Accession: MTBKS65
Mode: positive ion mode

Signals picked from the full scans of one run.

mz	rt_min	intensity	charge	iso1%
381.084	6.49	1.4e4	-	-
236.179	6.49	9.9e3	-	-
1045.317	6.49	9.6e3	-	-
223.473	6.49	8.9e3	-	-
365.105	6.51	2.1e4	-	-
685.209	6.51	2.0e4	-	-
981.472	6.51	1.9e4	2	116
351.124	6.51	1.4e4	-	-
709.197	6.55	2.5e4	-	-
180.073	6.55	2.1e4	-	-
441.100	6.55	2.0e4	-	-
180.074	6.55	1.2e4	-	-
1101.626	6.55	8.9e3	-	-
965.331	6.58	2.7e4	-	-
377.033	6.58	9.9e3	-	-
222.097	6.62	2.8e4	-	-
264.073	6.62	2.6e4	-	-
489.176	6.62	9.6e3	-	-
249.206	6.65	2.9e4	-	-
188.019	6.65	1.1e4	-	-
810.436	6.68	1.1e4	-	-
143.118	6.68	7.3e3	-	-
188.019	6.74	1.2e4	-	-
304.645	6.74	5.9e3	-	-
612.207	6.77	2.1e4	-	-
294.264	6.77	1.1e4	-	-
189.015	6.77	8.8e3	-	-
117.590	6.77	7.5e3	-	-
810.937	6.77	7.4e3	-	-
495.114	6.80	1.1e4	-	-
379.029	6.80	8.9e3	-	-
540.612	6.85	2.7e4	3	82
242.077	6.85	2.3e4	-	-
263.016	6.85	1.8e4	-	-
551.351	6.85	1.3e4	-	-
1102.620	6.85	7.8e3	-	-
147.076	6.88	1.8e4	-	-
611.266	6.88	6.0e3	-	-
1123.676	6.91	2.0e4	-	-
1146.751	6.91	1.6e4	-	-
469.353	6.94	2.1e4	-	-
610.273	6.94	1.1e4	-	-
818.411	6.98	1.3e4	-	-
242.083	6.98	1.3e4	-	-
610.305	6.98	4.9e3	-	-
195.087	7.01	1.6e4	-	-
304.634	7.01	1.4e4	-	-
188.016	7.01	1.2e4	-	-
1120.727	7.04	2.0e4	-	-
610.210	7.04	1.3e4	-	-
198.185	7.04	1.1e4	-	-
359.747	7.04	1.0e4	-	-
249.206	7.08	2.9e4	-	-
382.029	7.08	1.4e4	-	-
223.473	7.14	1.9e4	-	-
551.852	7.14	1.5e4	-	-
195.087	7.20	1.3e4	-	-
236.182	7.31	1.0e4	-	-
613.158	7.33	2.0e4	-	-
223.476	7.33	2.0e4	-	-
811.402	7.36	2.4e4	-	-
810.936	7.36	1.0e4	-	-
381.035	7.39	2.0e4	-	-
1101.619	7.39	1.5e4	1	87
610.210	7.39	1.3e4	-	-
321.961	7.42	1.5e4	-	-
376.042	7.45	2.4e4	-	-
473.071	7.45	1.9e4	-	-
380.022	7.45	1.3e4	-	-
293.008	7.48	1.4e4	-	-
188.019	7.56	1.1e4	-	-
189.015	7.59	8.2e3	-	-
195.087	7.62	1.4e4	-	-
224.185	7.62	1.2e4	-	-
266.228	7.62	8.3e3	-	-
147.076	7.62	6.1e3	-	-
360.150	7.68	1.6e4	-	-
539.613	7.68	1.4e4	-	-
188.019	7.68	1.2e4	-	-
195.087	7.68	1.1e4	-	-
1119.650	7.68	1.0e4	-	-
405.197	7.68	1.0e4	-	-
818.913	7.68	9.5e3	-	-
1139.646	7.68	6.2e3	-	-
249.206	7.71	2.2e4	-	-
610.210	7.76	1.4e4	-	-
1101.734	7.76	7.6e3	-	-
818.412	7.79	1.6e4	-	-
308.089	7.79	1.4e4	-	-
309.997	7.82	9.1e3	-	-
198.185	7.85	8.9e3	-	-
610.273	7.88	1.6e4	-	-
189.018	7.88	9.7e3	-	-
304.636	7.91	9.6e3	-	-
269.812	7.94	1.3e4	-	-
359.750	7.94	1.1e4	-	-
1146.752	7.99	2.0e4	1	95
381.035	7.99	1.6e4	-	-
224.185	7.99	1.2e4	-	-
304.636	7.99	6.0e3	-	-
